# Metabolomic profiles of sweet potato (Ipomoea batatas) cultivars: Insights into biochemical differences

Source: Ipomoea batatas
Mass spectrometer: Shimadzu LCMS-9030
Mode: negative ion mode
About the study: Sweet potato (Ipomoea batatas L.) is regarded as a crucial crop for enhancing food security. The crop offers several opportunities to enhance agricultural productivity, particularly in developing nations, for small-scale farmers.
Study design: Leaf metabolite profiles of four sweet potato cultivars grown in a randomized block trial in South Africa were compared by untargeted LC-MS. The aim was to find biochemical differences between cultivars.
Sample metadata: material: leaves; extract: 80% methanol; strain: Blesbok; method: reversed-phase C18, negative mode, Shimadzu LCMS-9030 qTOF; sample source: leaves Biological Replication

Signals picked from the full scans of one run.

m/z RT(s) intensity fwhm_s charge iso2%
627.0497 229 1.0e4 8 1 17
983.2881 230 3.7e3 5 1 -
557.0619 230 5.4e3 5 1 -
805.2039 230 2.6e4 4 1 18
493.0997 230 1.2e4 5 1 -
897.1214 230 9.1e4 4 1 20
613.0938 230 1.1e4 10 - -
301.0356 230 7.2e3 5 1 -
467.1601 231 4.5e3 5 1 -
380.9927 231 3.7e4 5 1 9
535.1104 231 6.4e3 4 1 -
979.2178 232 1.1e4 4 1 23
477.1049 232 7.7e3 10 1 -
845.0895 232 5.5e3 4 1 18
433.2085 232 5.2e3 7 1 -
491.1205 232 3.5e3 6 1 -
353.0059 232 6.9e3 2 - -
597.1023 232 3.7e3 11 - -
609.1474 233 4.2e3 5 - -
927.1864 233 3.8e3 4 - -
463.0891 233 6.4e4 6 1 6
989.2398 233 3.9e3 4 - -
473.1098 233 8.1e3 5 - -
353.0124 233 7.3e3 8 - -
601.1214 233 4.1e3 5 1 14
515.7327 234 3.6e3 4 - -
505.0998 234 1.2e4 5 1 -
509.0882 235 6.1e3 5 - -
549.0899 235 4.8e3 5 1 -
499.1260 235 7.6e3 12 - -
516.6262 235 3.9e3 1 - -
537.1028 235 8.3e3 16 1 15
921.2151 235 7.0e3 3 1 34
881.1267 236 1.6e4 4 1 21
503.1208 236 4.9e3 6 1 -
695.1628 236 1.6e4 7 1 12
405.0868 236 1.1e4 4 1 10
529.1362 236 1.4e4 8 1 -
498.1416 236 3.6e3 5 - -
542.1316 237 7.9e3 5 1 -
475.2192 237 4.3e3 8 1 -
364.9978 237 2.0e4 4 1 8
967.2001 237 8.4e3 4 1 22
441.1444 237 8.9e3 5 1 11
725.2104 237 7.4e3 5 1 -
691.1687 238 7.1e3 5 1 -
429.1446 238 5.7e3 5 - -
549.1990 238 2.9e4 5 1 -
671.1204 238 2.6e4 7 - -
447.0941 238 2.4e4 5 1 -
451.0712 238 1.8e4 4 1 11
707.1629 238 3.8e3 10 1 -
721.1790 238 4.8e3 5 1 -
193.0507 238 1.6e5 5 1 2
461.1099 238 3.4e4 5 1 -
672.1238 238 9.3e3 7 - -
263.0960 239 4.2e3 4 1 -
395.0086 239 4.4e3 5 - -
673.1225 239 4.7e3 6 - -
515.2814 239 3.4e3 8 - -
335.0347 239 4.2e3 5 1 -
407.1929 239 3.4e3 4 - -
505.2652 240 6.0e3 8 - -
489.1047 240 4.2e3 4 - -
677.1528 240 5.8e4 5 1 12
265.0755 240 4.1e3 5 - -
497.3356 241 3.4e3 4 - -
505.2091 242 6.8e3 5 1 -
551.2131 242 6.4e3 6 1 -
431.1358 242 4.5e3 5 - -
547.2292 242 3.4e3 2 - -
833.1990 242 1.1e4 4 - -
597.2202 242 3.7e3 7 1 -
317.0704 242 1.9e4 4 1 8
521.2614 242 5.9e3 6 1 -
681.2778 242 3.5e3 13 1 23
518.1381 243 1.1e4 5 1 -
461.2399 243 6.4e3 19 - -
545.1709 243 6.0e3 5 1 -
834.2018 243 4.6e3 4 1 -
707.1999 243 6.6e3 4 - -
473.1463 243 1.6e4 4 1 -
549.2371 243 7.5e3 5 - -
515.2554 243 4.2e3 9 - -
430.1551 243 3.5e3 5 - -
577.1940 243 5.3e3 4 - -
681.2201 243 3.9e3 6 1 28
511.2195 244 1.2e4 5 - -
635.2360 244 6.0e3 6 - -
429.1758 244 4.7e3 9 - -
561.1263 244 4.2e3 4 1 -
503.2507 244 2.8e4 4 1 -
479.2507 245 4.7e3 6 1 -
591.2546 245 4.7e3 5 1 28
623.1421 245 4.8e3 7 1 -
783.2196 245 8.8e3 4 - -
268.0940 245 5.4e3 5 - -
267.0910 246 4.2e4 5 - -
784.2228 246 3.9e3 4 - -
519.1884 246 6.2e3 4 1 -
445.1515 246 4.8e3 5 - -
545.1314 246 3.7e3 4 1 -
533.1627 246 3.5e3 6 - -
805.2405 247 2.2e4 4 1 30
765.2092 247 4.6e3 6 1 26
289.1118 247 9.7e4 5 1 7
531.1519 248 3.1e4 5 1 -
603.1768 248 1.7e4 5 1 14
487.1619 248 1.4e4 5 - -
821.2716 248 1.1e4 3 - -
911.1372 248 6.6e3 4 1 32
927.1684 248 4.5e3 3 1 22
459.2243 248 4.4e3 11 - -
395.0085 248 1.2e5 5 1 8
315.0514 248 1.2e4 5 - -
822.2753 248 4.7e3 3 - -
787.2874 249 3.9e3 3 1 -
488.1655 249 4.3e3 6 - -
420.1963 249 4.1e3 5 - -
497.1675 249 1.1e4 5 1 11
377.1824 249 4.9e3 10 1 -
603.2095 250 9.5e3 7 1 14
419.1931 250 1.6e4 6 - -
453.1774 250 5.9e3 6 1 -
945.5976 250 4.6e3 4 1 24
967.6188 250 1.7e4 4 1 26
723.5044 251 8.5e4 5 1 12
835.3437 251 4.5e3 6 1 23
677.4987 251 5.5e3 4 1 12
557.1923 251 4.1e3 4 1 -
423.1672 252 4.1e3 6 - -
713.4756 252 4.2e4 6 1 40
509.1675 252 1.9e4 5 1 -
665.2822 252 5.7e3 10 1 -
740.4946 252 4.7e3 6 - -
311.1172 253 6.3e3 5 - -
465.1775 253 1.0e4 5 - -
619.2775 253 7.9e3 5 1 -
577.2666 253 5.5e3 10 - -
505.2661 253 2.0e4 8 1 9
663.2674 254 1.8e4 6 1 -
436.1443 254 6.1e3 5 - -
559.1840 255 3.4e3 5 - -
745.2739 255 3.8e3 6 1 22
574.1661 256 5.1e3 4 1 -
379.0135 256 6.1e4 5 1 9
805.3320 256 3.6e3 4 1 -
573.1627 256 1.6e4 4 - -
463.2555 257 7.5e3 13 1 -
529.1728 257 6.0e3 5 1 -
619.2409 257 6.7e3 9 - -
575.2520 257 4.0e3 12 1 -
753.2465 258 2.6e4 5 1 19
942.6459 259 6.2e3 5 - -
579.2098 259 1.5e4 9 1 -
409.0242 259 3.5e3 6 - -
949.6733 259 3.3e4 5 1 21
349.0506 259 9.2e3 5 1 -
939.6443 260 2.9e4 5 1 48
439.1520 260 4.3e3 5 1 -
375.2029 260 4.2e3 5 1 -
966.6639 260 3.5e3 5 1 -
535.2196 260 1.9e4 5 1 -
490.2819 260 3.6e3 5 - -
673.2895 261 2.1e4 5 1 16
493.2244 261 1.3e4 4 1 -
759.2901 262 2.1e4 5 1 -
715.3005 262 1.2e4 5 1 20
715.2993 262 1.0e4 4 1 23
399.1796 262 5.0e3 7 1 -
434.2191 262 5.2e4 4 1 6
723.2361 262 9.9e3 5 1 -
456.2012 262 4.3e3 5 - -
665.2828 263 1.2e4 8 1 15
395.1388 264 4.9e3 6 1 -
369.1689 264 7.7e3 7 - -
445.2451 264 6.9e3 11 1 -
621.2931 264 3.8e3 8 - -
414.1599 265 2.4e4 5 1 9
549.2358 266 6.2e3 5 1 -
579.2827 266 3.8e3 10 - -
475.2193 267 4.2e3 5 - -
436.1437 267 4.5e3 6 - -
493.2117 267 3.7e3 5 - -
492.2975 268 1.8e4 5 1 -
487.2557 268 1.8e4 13 1 -
643.2789 268 9.2e3 5 - -
729.2795 268 7.8e3 5 1 18
685.2891 269 5.7e3 5 - -
644.2821 269 3.7e3 5 - -
671.2731 269 3.6e3 6 1 -
390.1929 270 4.5e3 4 - -
403.1981 270 3.0e4 6 1 5
713.3620 270 5.5e3 6 - -
361.1873 271 9.9e3 6 1 -
665.3191 271 3.5e3 5 1 -
327.2181 272 1.2e4 6 1 -
485.2404 272 5.2e3 7 1 -
414.1930 273 7.3e3 6 1 -
295.1223 273 6.9e3 6 1 -
225.0720 276 4.7e3 6 - -
561.2718 276 6.0e3 6 1 17
648.2759 276 6.7e3 9 1 -
603.2822 277 5.9e3 10 1 -
647.2725 277 1.8e4 9 - -
213.1496 278 6.2e4 5 1 2
713.3617 279 1.2e4 6 - -
635.2361 279 8.4e3 5 1 13
281.1375 279 4.1e3 5 1 -
591.2463 279 3.7e3 6 1 -
714.3651 280 4.2e3 6 - -
645.2572 281 3.9e3 11 - -
563.3610 281 3.5e3 3 - -
721.2205 282 3.8e3 6 - -
757.3882 282 5.9e3 5 1 15
549.2356 282 4.7e3 5 - -
585.1967 283 5.3e3 7 1 -
563.2147 283 8.6e4 7 1 8
520.2281 283 1.2e4 7 1 -
479.2094 284 4.7e3 8 1 -
519.2248 284 4.1e4 7 - -
683.2740 285 4.3e3 5 - -
727.2637 285 6.4e3 5 1 17
641.2631 286 6.4e3 5 - -
207.1391 286 6.7e3 5 - -
477.2140 288 2.8e4 8 1 -
871.4204 288 7.0e3 6 - -
516.2226 289 3.6e3 6 2 -
489.2715 289 9.1e3 6 - -
582.2908 289 6.8e3 5 - -
581.2872 290 1.7e4 6 - -
537.2621 291 9.2e3 5 1 12
293.1761 293 1.7e4 6 1 5
442.1914 297 3.5e3 7 - -
239.0877 297 5.0e3 7 - -
487.2558 299 3.2e4 6 1 -
650.2914 300 4.1e3 6 - -
605.2983 300 6.3e3 6 1 -
649.2882 301 1.1e4 6 - -
445.2450 303 5.8e3 6 1 -
563.2779 307 7.5e3 6 1 14
697.3669 312 1.5e4 6 1 13
521.2716 313 4.7e3 6 - -
493.2218 316 1.7e4 8 1 6
575.3086 317 4.6e3 6 1 -
286.2389 324 4.4e3 6 1 -
309.2073 325 8.9e3 5 1 -
447.2398 328 1.1e4 5 1 -
449.2548 329 6.5e3 5 - -
471.2608 333 5.4e3 6 - -
291.1967 342 3.7e3 6 1 -
631.2777 344 6.8e3 6 1 11
587.2872 344 3.6e3 6 - -
431.2445 346 5.1e3 6 - -
294.2157 360 6.8e3 6 - -
361.2000 360 3.5e3 6 - -
293.2124 360 3.3e4 6 - -
719.3514 362 4.3e3 6 1 -
493.2814 363 6.0e3 6 - -
461.2551 364 6.3e3 6 - -
463.2703 365 5.0e3 6 1 -
719.2226 365 3.6e3 5 1 -
557.2977 370 9.8e3 3 1 11
807.4753 372 3.7e3 2 - -
723.7704 372 3.4e3 1 1 -
810.3188 373 3.8e3 15 1 -
722.1256 373 3.9e3 4 - -
415.1465 373 3.6e3 6 - -
790.3578 373 1.2e4 15 - -
771.3592 373 1.0e4 6 1 -
738.3569 373 7.4e3 7 1 13
722.5577 373 6.1e3 13 - -
723.1933 373 5.2e3 5 3 -
722.2128 373 3.6e3 7 - -
721.3672 373 5.1e5 15 1 15
773.3382 373 1.4e4 15 - -
721.5741 373 6.6e3 6 - -
722.5910 373 3.9e3 6 - -
721.6460 373 3.6e3 4 2 -
722.0326 373 3.6e3 6 - -
721.9963 373 3.6e3 5 - -
723.1018 373 3.4e3 7 2 -
675.3615 373 1.0e5 14 1 10
711.3381 373 7.9e4 14 1 42
775.2866 373 6.6e3 14 - -
397.1358 374 9.7e3 7 - -
723.1376 374 3.9e3 4 - -
723.5077 374 3.7e3 3 - -
721.9672 374 3.6e3 6 - -
789.3544 374 2.9e4 15 - -
805.3198 374 5.3e3 15 - -
721.6065 374 3.9e3 5 3 -
722.1827 375 4.0e3 6 - -
777.2874 375 3.9e3 16 - -
722.0666 375 3.4e3 4 - -
722.5272 375 5.5e3 7 - -
723.2887 375 4.9e3 5 - -
723.2254 376 3.6e3 6 - -
757.3434 376 3.6e3 15 - -
779.3254 376 3.8e3 16 - -
723.2504 377 4.5e3 1 - -
557.2978 378 6.8e3 4 1 -
791.3605 380 3.6e3 15 1 -
807.3131 380 7.3e4 15 - -
793.2974 380 2.8e4 16 - -
722.1288 380 3.5e3 4 2 -
711.4965 381 3.7e3 2 1 28
721.4781 381 7.7e3 4 - -
795.3018 381 5.7e3 15 - -
721.5100 381 5.2e3 4 - -
675.5251 381 4.5e3 4 - -
808.3158 381 3.8e4 14 1 -
723.1512 381 4.3e3 3 - -
794.3001 382 1.4e4 16 - -
774.3415 382 5.1e3 15 - -
723.2081 384 4.4e3 4 - -
733.2384 385 1.4e4 6 1 30
528.2904 385 8.4e3 6 - -
821.1859 385 4.4e3 5 - -
575.2544 385 9.7e3 10 1 14
527.2872 386 2.7e4 6 - -
819.1846 386 1.2e4 5 1 -
721.5526 386 6.8e3 2 - -
311.2019 387 1.4e4 5 1 4
347.1719 387 1.3e4 3 1 12
560.4765 389 5.2e3 6 2 -
513.3079 389 2.8e4 7 1 7
559.3138 390 5.3e5 14 1 11
549.2847 390 9.2e4 6 1 39
576.3038 390 4.9e3 6 1 -
560.8924 390 4.3e3 4 1 -
613.2334 390 1.5e4 5 1 22
611.2851 390 1.1e4 14 1 -
560.9513 390 4.1e3 3 2 -
559.8426 390 4.1e3 6 - -
609.3058 390 9.1e3 6 1 -
559.8116 390 3.9e3 5 - -
265.1482 390 9.6e3 8 1 -
277.2174 390 9.6e3 6 1 -
559.6210 390 3.8e3 4 3 -
560.2468 390 3.7e3 4 - -
559.5845 391 4.5e3 2 - -
561.0696 391 3.4e3 5 1 25
559.9830 391 3.7e3 4 - -
737.2252 392 4.2e3 6 - -
562.3183 392 2.1e4 14 - -
687.2327 392 1.6e4 6 - -
474.2635 393 1.0e4 6 1 8
688.2354 393 8.8e3 6 1 22
560.4500 393 4.0e3 7 - -
723.3824 393 9.1e4 6 - -
773.1790 393 7.6e3 5 - -
678.3805 393 5.0e3 5 1 -
713.3528 393 1.3e4 6 1 44
809.3284 394 7.2e3 5 - -
724.3858 394 3.6e4 6 1 -
677.3768 394 1.3e4 6 - -
563.3208 394 6.0e3 13 1 -
795.3130 394 6.0e3 5 1 -
791.3696 394 5.3e3 6 1 -
774.1808 394 5.1e3 5 - -
528.2906 394 4.9e3 5 - -
810.3312 394 3.5e3 5 1 -
519.2566 394 3.5e3 7 - -
560.4592 395 6.2e3 1 - -
518.2535 395 1.1e4 7 - -
723.5437 395 4.3e3 3 - -
560.4749 397 4.5e3 5 - -
559.4394 397 6.1e3 4 - -
559.4117 397 8.6e3 4 - -
130.9438 397 3.8e3 16 - -
559.4970 398 5.2e3 5 - -
549.4226 398 3.7e3 2 1 32
502.2949 398 5.2e3 6 - -
645.2576 402 2.2e4 20 1 -
529.3030 404 2.0e4 6 1 -
577.5456 404 3.9e3 7 - -
629.2282 404 3.8e3 5 1 -
578.9601 404 4.1e3 14 - -
577.9494 404 5.7e3 7 2 -
577.5796 404 5.6e3 12 - -
577.1439 405 4.5e4 2 - -
577.7460 405 4.6e3 9 - -
578.9885 405 4.1e3 8 - -
579.4179 405 9.5e3 1 - -
578.0509 405 5.4e3 10 - -
578.5636 405 3.8e3 8 - -
577.9191 405 5.2e3 8 - -
297.1532 405 4.3e3 10 1 -
577.6894 405 4.1e3 9 3 -
578.5053 405 3.8e3 14 - -
577.8071 405 6.2e3 11 - -
577.8650 405 5.6e3 6 - -
580.2738 406 2.5e4 14 - -
578.7893 406 3.7e3 13 - -
578.2196 406 4.4e3 12 - -
579.0202 406 4.5e3 13 - -
579.1574 406 4.2e3 11 - -
577.5159 406 4.2e3 10 - -
578.9340 406 3.9e3 12 - -
